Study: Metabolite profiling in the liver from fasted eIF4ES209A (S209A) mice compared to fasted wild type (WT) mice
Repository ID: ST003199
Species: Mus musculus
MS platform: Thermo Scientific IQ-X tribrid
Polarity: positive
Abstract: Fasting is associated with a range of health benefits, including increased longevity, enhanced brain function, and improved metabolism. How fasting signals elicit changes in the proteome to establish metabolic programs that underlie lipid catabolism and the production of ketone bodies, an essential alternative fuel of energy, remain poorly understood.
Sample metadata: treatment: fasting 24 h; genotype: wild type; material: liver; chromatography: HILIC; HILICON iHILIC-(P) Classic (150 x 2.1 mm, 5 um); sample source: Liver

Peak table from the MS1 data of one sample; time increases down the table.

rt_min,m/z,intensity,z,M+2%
9.05,170.093,1.0e5,-,-
9.05,814.512,1.0e5,-,-
9.05,353.135,1.0e5,-,-
9.05,257.150,9.9e4,-,-
9.05,187.127,9.7e4,-,-
9.05,310.202,8.9e4,-,-
9.05,746.304,8.7e4,3,-
9.05,212.105,8.5e4,-,-
9.05,105.074,8.4e4,-,-
9.05,172.153,8.0e4,-,-
9.05,250.051,8.0e4,-,-
9.05,189.114,8.0e4,-,-
9.05,800.529,7.2e4,-,-
9.05,784.693,7.1e4,-,-
9.05,152.071,6.7e4,-,-
9.05,126.066,6.2e4,-,-
9.05,288.254,6.2e4,-,-
9.05,279.119,5.9e4,-,-
9.05,117.102,5.6e4,-,-
9.05,134.045,5.5e4,-,-
9.05,97.991,5.4e4,-,-
9.05,130.123,5.1e4,-,-
9.05,83.086,5.0e4,-,-
9.05,139.050,5.0e4,-,-
9.05,438.220,4.7e4,-,-
9.05,127.073,4.4e4,-,-
9.05,109.076,4.4e4,-,-
9.05,127.087,4.3e4,-,-
9.05,163.133,4.3e4,-,-
9.05,224.128,4.2e4,-,-
9.05,94.065,4.1e4,-,-
9.05,110.060,4.0e4,-,-
9.05,785.445,3.9e4,-,-
9.07,814.057,4.2e5,-,-
9.07,814.239,4.0e5,-,-
9.07,226.180,3.8e5,1,-
9.07,895.362,3.4e5,2,-
9.07,895.462,3.3e5,-,-
9.07,291.155,3.1e5,-,-
9.07,234.077,3.0e5,-,-
